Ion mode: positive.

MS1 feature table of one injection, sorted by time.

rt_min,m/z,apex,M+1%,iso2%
11.60,511.221,5.9e1,-,-
11.60,601.226,4.2e1,-,-
11.60,570.207,2.4e1,-,-
11.60,287.110,2.1e1,-,-
11.60,574.202,1.8e1,-,-
11.61,568.190,7.6e1,-,-
11.61,471.194,5.8e1,-,-
11.61,569.195,5.7e1,-,-
11.61,561.337,5.1e1,-,-
11.61,633.169,3.2e1,-,-
11.62,431.163,3.7e1,-,-
11.62,516.297,2.3e1,-,-
11.62,141.959,2.3e1,-,-
11.63,543.741,5.4e1,97,-
11.63,571.201,4.5e1,-,-
11.63,610.211,2.8e1,-,-
11.63,309.018,1.7e1,-,-
11.63,800.374,1.6e1,-,-
11.64,311.012,3.0e1,-,-
11.64,110.024,2.6e1,-,-
11.64,540.266,2.6e1,-,-
11.64,286.107,2.5e1,-,-
11.65,580.245,6.0e1,-,-
11.65,336.248,2.1e1,-,-
11.66,184.983,2.4e1,-,-
11.67,597.268,6.2e1,30,13
11.68,338.261,2.8e1,-,-
11.69,597.257,5.3e1,-,-
11.70,651.171,1.8e1,-,-
11.70,158.005,2.0e1,-,-
11.70,598.253,1.8e1,-,-
11.70,130.967,1.7e1,-,-
11.73,184.983,2.6e1,-,-
11.73,100.515,2.4e1,-,-
11.73,115.971,1.9e1,-,-
11.73,145.951,1.5e1,-,-
11.75,143.961,2.7e1,-,-
11.75,524.269,2.4e1,-,-
11.75,130.972,1.8e1,-,-
11.76,139.990,4.3e1,-,-
11.76,337.130,1.6e1,-,-
11.77,113.969,3.7e1,-,-
11.77,141.961,3.5e1,-,-
11.77,158.004,2.8e1,-,-
11.79,130.012,1.5e1,-,-
11.80,182.967,2.3e1,-,-
11.82,494.286,1.7e1,-,-
11.83,110.021,2.9e1,-,-
11.85,529.220,5.4e1,-,-
11.85,101.075,2.1e1,-,-
11.86,471.221,7.3e1,-,-
11.87,154.985,1.8e1,-,-
11.88,158.962,4.6e1,-,-
11.88,113.020,1.5e1,-,-
11.89,508.253,3.1e1,-,-
11.89,253.041,2.5e1,-,-
11.90,184.987,3.0e1,-,-
11.90,143.961,3.0e1,-,-
11.91,141.960,3.0e1,-,-
11.91,113.969,3.3e1,-,-
11.91,128.954,2.0e1,-,-
11.91,145.954,1.6e1,-,-
11.92,433.209,6.0e1,-,-
11.92,336.246,5.5e1,-,-
11.92,115.968,2.8e1,-,-
11.94,909.401,1.5e1,-,-
11.96,507.235,5.5e1,-,-
11.97,545.344,2.9e1,-,-
11.97,112.521,1.8e1,-,-
11.97,909.434,1.6e1,-,-
12.02,139.991,4.3e1,-,-
12.02,184.983,3.6e1,-,-
12.02,839.421,2.2e1,-,-
12.02,484.361,1.7e1,-,-
12.03,111.523,3.3e1,-,-
12.04,110.023,3.0e1,-,-
12.04,182.967,2.7e1,-,-
12.04,546.348,2.1e1,-,-
12.06,313.249,4.2e1,-,-
12.06,140.999,2.2e1,-,-
12.06,380.318,2.1e1,-,-
12.06,703.336,1.9e1,-,-
12.07,401.265,4.3e1,-,-
12.07,357.246,3.8e1,-,-
12.09,380.313,1.7e1,-,-
12.10,143.960,2.8e1,-,-
12.10,476.241,2.1e1,-,-
12.11,100.513,4.0e1,-,-
12.13,436.251,4.2e1,-,-
12.13,158.003,2.1e1,-,-
12.13,401.276,2.0e1,-,-
12.14,597.255,6.8e1,-,-
12.14,141.960,2.7e1,-,-
12.14,182.962,2.0e1,-,-
12.14,434.208,1.5e1,-,-
12.15,518.289,6.8e1,-,-
12.15,113.969,2.6e1,-,-
12.15,110.025,2.2e1,-,-
12.16,277.170,7.5e1,-,-
12.16,115.970,2.4e1,-,-
